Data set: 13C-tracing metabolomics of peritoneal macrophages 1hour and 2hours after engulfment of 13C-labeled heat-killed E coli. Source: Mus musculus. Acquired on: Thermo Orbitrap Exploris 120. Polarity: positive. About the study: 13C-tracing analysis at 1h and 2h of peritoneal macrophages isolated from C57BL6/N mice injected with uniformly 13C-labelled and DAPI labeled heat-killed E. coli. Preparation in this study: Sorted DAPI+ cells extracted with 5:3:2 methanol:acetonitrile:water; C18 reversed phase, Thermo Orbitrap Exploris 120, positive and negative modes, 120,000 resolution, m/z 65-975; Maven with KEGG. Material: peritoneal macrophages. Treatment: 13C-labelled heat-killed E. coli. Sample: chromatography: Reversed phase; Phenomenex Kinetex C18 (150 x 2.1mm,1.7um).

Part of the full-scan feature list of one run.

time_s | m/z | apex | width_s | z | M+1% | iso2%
149 | 111.020 | 3.0e6 | 2 | - | - | -
152 | 111.020 | 3.1e6 | 1 | - | - | -
154 | 111.020 | 3.5e6 | 3 | - | - | -
154 | 553.390 | 2.1e6 | 4 | 1 | 32 | 5
154 | 150.128 | 1.3e6 | 49 | - | - | -
157 | 126.103 | 1.3e6 | 2 | 1 | 7 | -
157 | 128.118 | 1.3e6 | 2 | 1 | 8 | -
157 | 87.092 | 1.3e6 | 2 | - | - | -
157 | 111.020 | 3.7e6 | 3 | - | - | -
159 | 69.045 | 1.9e6 | 32 | - | - | -
159 | 496.340 | 5.9e6 | 7 | 1 | 27 | -
160 | 126.103 | 1.3e6 | 1 | - | - | -
160 | 128.118 | 1.2e6 | 6 | - | - | -
160 | 518.322 | 2.2e6 | 6 | 1 | 25 | -
163 | 83.061 | 3.5e6 | 6 | - | - | -
163 | 124.087 | 2.4e6 | 3 | - | - | -
163 | 99.056 | 1.5e6 | 6 | 1 | 4 | -
163 | 113.071 | 1.3e6 | 3 | - | - | -
163 | 87.092 | 1.3e6 | 5 | - | - | -
163 | 111.020 | 4.4e6 | 2 | - | - | -
163 | 85.076 | 4.2e6 | 3 | - | - | -
164 | 111.020 | 4.3e6 | 2 | - | - | -
165 | 130.159 | 2.2e6 | 45 | - | - | -
165 | 482.324 | 2.0e6 | 5 | 1 | 25 | -
165 | 69.045 | 2.0e6 | 7 | - | - | -
165 | 153.139 | 1.3e6 | 35 | - | - | -
166 | 124.087 | 2.5e6 | 2 | - | - | -
166 | 111.020 | 4.9e6 | 3 | - | - | -
166 | 538.398 | 4.8e6 | 14 | 1 | 15 | 4
166 | 112.018 | 2.0e6 | 7 | - | - | -
166 | 515.413 | 1.7e6 | 12 | - | - | -
167 | 537.395 | 1.4e7 | 14 | - | - | -
167 | 102.128 | 1.8e6 | 36 | - | - | -
167 | 144.982 | 1.4e6 | 43 | - | - | -
168 | 532.440 | 2.4e6 | 12 | - | - | -
168 | 111.020 | 4.6e6 | 1 | - | - | -
168 | 85.076 | 3.8e6 | 4 | - | - | -
169 | 112.018 | 1.9e6 | 4 | - | - | -
169 | 111.020 | 4.4e6 | 1 | - | - | -
169 | 256.264 | 4.0e6 | 2 | 1 | 18 | 1
170 | 99.055 | 1.5e6 | 2 | - | - | -
171 | 112.018 | 1.8e6 | 7 | - | - | -
171 | 282.279 | 6.7e6 | 2 | 1 | 19 | 2
171 | 111.020 | 4.3e6 | 3 | - | - | -
171 | 85.076 | 2.1e6 | 1 | - | - | -
171 | 102.128 | 1.7e6 | 7 | - | - | -
173 | 184.986 | 1.3e6 | 37 | - | - | -
174 | 85.076 | 4.2e6 | 3 | 1 | 3 | -
174 | 83.061 | 3.4e6 | 3 | - | - | -
174 | 124.087 | 2.7e6 | 4 | 1 | 7 | -
174 | 81.045 | 2.5e6 | 28 | 1 | 3 | -
174 | 113.071 | 1.6e6 | 2 | 1 | 5 | -
175 | 111.020 | 4.1e6 | 4 | - | - | -
177 | 85.076 | 4.3e6 | 2 | - | - | -
178 | 83.061 | 3.1e6 | 1 | - | - | -
179 | 124.087 | 3.2e6 | 2 | 1 | 7 | -
179 | 99.055 | 1.7e6 | 2 | 1 | 3 | -
180 | 111.020 | 3.7e6 | 2 | - | - | -
183 | 780.552 | 1.8e6 | 2 | 1 | 44 | -
183 | 782.570 | 1.3e6 | 28 | 1 | 46 | -
183 | 85.076 | 3.0e6 | 2 | - | - | -
183 | 83.061 | 2.6e6 | 3 | - | - | -
183 | 124.087 | 1.8e6 | 2 | - | - | -
184 | 111.020 | 3.1e6 | 3 | - | - | -
185 | 344.262 | 1.3e6 | 3 | 1 | 19 | 4
185 | 81.045 | 2.3e6 | 10 | - | - | -
186 | 150.128 | 1.2e6 | 20 | - | - | -
186 | 111.020 | 3.1e6 | 2 | - | - | -
186 | 102.128 | 1.6e6 | 9 | - | - | -
186 | 144.982 | 1.4e6 | 22 | - | - | -
189 | 102.128 | 1.6e6 | 11 | - | - | -
193 | 83.061 | 2.0e6 | 5 | - | - | -
194 | 111.020 | 3.1e6 | 2 | - | - | -
194 | 111.020 | 3.3e6 | 4 | - | - | -
195 | 369.352 | 5.0e6 | 10 | 1 | 29 | 4
197 | 83.061 | 1.8e6 | 2 | - | - | -
197 | 124.087 | 1.6e6 | 2 | - | - | -
198 | 85.076 | 3.2e6 | 2 | - | - | -
198 | 102.128 | 1.4e6 | 1 | - | - | -
199 | 150.128 | 1.3e6 | 5 | - | - | -
199 | 81.045 | 2.5e6 | 7 | - | - | -
199 | 99.056 | 1.4e6 | 2 | - | - | -
200 | 536.166 | 7.9e6 | 6 | 1 | 49 | 27
200 | 111.020 | 2.8e6 | 2 | - | - | -
200 | 130.159 | 2.0e6 | 25 | - | - | -
200 | 102.128 | 1.6e6 | 4 | - | - | -
201 | 85.076 | 3.7e6 | 2 | - | - | -
201 | 124.087 | 3.1e6 | 3 | - | - | -
201 | 83.061 | 2.9e6 | 3 | - | - | -
201 | 99.055 | 1.7e6 | 3 | - | - | -
203 | 85.076 | 2.3e6 | 2 | - | - | -
203 | 111.020 | 2.9e6 | 3 | - | - | -
204 | 85.076 | 2.6e6 | 1 | - | - | -
205 | 81.045 | 2.6e6 | 5 | - | - | -
206 | 111.020 | 2.7e6 | 1 | - | - | -
207 | 85.076 | 3.1e6 | 2 | - | - | -
207 | 81.045 | 2.3e6 | 4 | - | - | -
208 | 111.020 | 2.9e6 | 8 | - | - | -
212 | 85.076 | 3.4e6 | 2 | - | - | -
213 | 81.045 | 2.7e6 | 3 | - | - | -
213 | 124.087 | 3.1e6 | 4 | 1 | 6 | -
213 | 83.061 | 2.6e6 | 1 | - | - | -
213 | 99.055 | 1.6e6 | 4 | - | - | -
214 | 85.076 | 3.4e6 | 4 | 1 | 4 | -
214 | 111.020 | 2.7e6 | 2 | - | - | -
214 | 130.159 | 2.2e6 | 12 | - | - | -
215 | 81.045 | 2.0e6 | 1 | - | - | -
216 | 111.020 | 2.9e6 | 3 | - | - | -
217 | 111.021 | 2.7e6 | 1 | - | - | -
218 | 226.951 | 1.3e6 | 20 | - | - | -
218 | 102.128 | 2.0e6 | 4 | - | - | -
218 | 85.076 | 3.9e6 | 1 | - | - | -
218 | 81.045 | 3.4e6 | 4 | - | - | -
218 | 83.061 | 3.1e6 | 2 | - | - | -
218 | 99.056 | 2.0e6 | 2 | - | - | -
219 | 85.076 | 4.2e6 | 3 | - | - | -
219 | 124.087 | 2.9e6 | 2 | 1 | 8 | -
219 | 685.436 | 1.8e6 | 8 | - | - | -
220 | 81.045 | 2.7e6 | 1 | - | - | -
220 | 99.055 | 1.5e6 | 2 | 1 | 5 | -
220 | 90.977 | 1.6e6 | 1 | - | - | -
220 | 413.266 | 5.2e6 | 2 | 1 | 26 | 3
220 | 391.284 | 3.1e6 | 2 | 1 | 28 | -
221 | 130.159 | 5.4e6 | 2 | - | - | -
221 | 81.045 | 2.8e6 | 4 | - | - | -
221 | 83.061 | 2.8e6 | 3 | 1 | 3 | -
221 | 708.512 | 3.0e6 | 4 | 1 | 48 | 13
221 | 130.159 | 6.7e6 | 2 | 1 | 8 | -
221 | 74.096 | 3.1e6 | 3 | 1 | 3 | -
221 | 158.964 | 1.7e6 | 3 | - | - | -
221 | 371.316 | 1.4e6 | 2 | 1 | 26 | -
222 | 393.298 | 1.2e7 | 2 | 1 | 23 | 3
222 | 102.128 | 5.9e6 | 4 | 1 | 6 | -
222 | 226.951 | 5.2e6 | 4 | 1 | 3 | 1
222 | 144.982 | 4.0e6 | 4 | 1 | 4 | 50
222 | 69.045 | 3.6e6 | 4 | 1 | 2 | -
222 | 88.112 | 3.1e6 | 3 | 1 | 5 | -
222 | 150.128 | 2.2e6 | 14 | 1 | 11 | -
222 | 90.977 | 2.2e6 | 3 | - | - | -
222 | 153.139 | 2.4e6 | 6 | 1 | 10 | -
223 | 85.076 | 3.7e6 | 2 | - | - | -
223 | 111.020 | 3.6e6 | 1 | - | - | -
223 | 223.988 | 6.6e6 | 1 | 1 | 7 | -
223 | 99.512 | 4.6e6 | 1 | - | - | -
224 | 113.017 | 4.7e6 | 1 | - | - | -
224 | 184.001 | 2.7e6 | 1 | - | - | -
224 | 758.570 | 1.4e6 | 5 | 1 | 48 | -
224 | 112.018 | 7.9e7 | 1 | - | - | -
224 | 184.986 | 3.9e7 | 3 | 1 | 5 | 40
224 | 90.507 | 2.3e7 | 1 | - | - | -
224 | 98.512 | 6.7e6 | 1 | 1 | 5 | -
224 | 82.537 | 4.1e6 | 2 | - | - | -
224 | 132.035 | 2.7e6 | 3 | - | - | -
224 | 188.979 | 2.5e6 | 2 | - | - | -
224 | 81.521 | 2.2e6 | 1 | - | - | -
224 | 73.532 | 2.0e6 | 2 | - | - | -
224 | 101.509 | 1.5e6 | 4 | - | - | -
224 | 95.044 | 1.5e6 | 2 | - | - | -
224 | 119.528 | 1.3e6 | 3 | - | - | -
224 | 112.517 | 1.3e6 | 3 | - | - | -
224 | 143.981 | 1.2e6 | 2 | - | - | -
224 | 139.988 | 1.7e7 | 3 | 1 | 4 | 44
224 | 207.018 | 1.3e7 | 2 | 1 | 8 | 38
224 | 89.507 | 7.8e6 | 1 | - | - | -
224 | 140.996 | 4.0e6 | 2 | 1 | 6 | 39
224 | 122.547 | 3.2e6 | 1 | - | - | -
224 | 143.959 | 3.1e6 | 3 | - | - | -
224 | 226.012 | 2.2e6 | 3 | 1 | 10 | 39
224 | 94.546 | 1.3e6 | 2 | - | - | -
225 | 110.020 | 3.6e7 | 1 | 1 | 1 | 2
225 | 131.534 | 2.7e7 | 3 | 1 | 1 | 5
225 | 102.034 | 2.2e7 | 1 | - | - | -
225 | 94.045 | 1.0e7 | 2 | - | - | -
225 | 111.519 | 5.3e6 | 2 | 1 | 5 | -
225 | 165.991 | 4.8e6 | 2 | 1 | 6 | 34
225 | 112.518 | 3.6e6 | 3 | - | - | -
225 | 167.013 | 3.2e6 | 1 | 1 | 6 | -
225 | 115.964 | 2.9e6 | 4 | - | - | -
225 | 400.764 | 1.3e6 | 3 | 2 | 48 | -
225 | 111.020 | 1.9e8 | 2 | 1 | 0 | 5
225 | 112.018 | 7.7e7 | 1 | 1 | 0 | 4
225 | 99.512 | 3.3e7 | 2 | - | - | -
225 | 90.507 | 2.5e7 | 2 | - | - | -
225 | 111.522 | 1.7e7 | 2 | - | - | -
225 | 100.510 | 1.3e7 | 2 | - | - | -
225 | 132.531 | 1.1e7 | 3 | - | - | -
225 | 112.520 | 6.8e6 | 3 | - | - | -
225 | 156.991 | 4.3e6 | 4 | 1 | 6 | 38
225 | 109.522 | 3.7e6 | 3 | - | - | -
225 | 130.522 | 2.4e6 | 1 | - | - | -
225 | 100.014 | 1.9e6 | 4 | - | - | -
225 | 98.014 | 1.7e6 | 2 | - | - | -
225 | 181.988 | 1.4e6 | 2 | - | - | -
225 | 133.033 | 1.3e6 | 3 | - | - | -
225 | 125.986 | 3.1e6 | 3 | - | - | -
225 | 119.014 | 2.8e6 | 1 | - | - | -
225 | 163.991 | 2.3e6 | 2 | - | - | -
225 | 102.536 | 1.9e6 | 2 | - | - | -
225 | 117.960 | 1.3e6 | 5 | - | - | -
225 | 120.026 | 1.2e6 | 4 | - | - | -
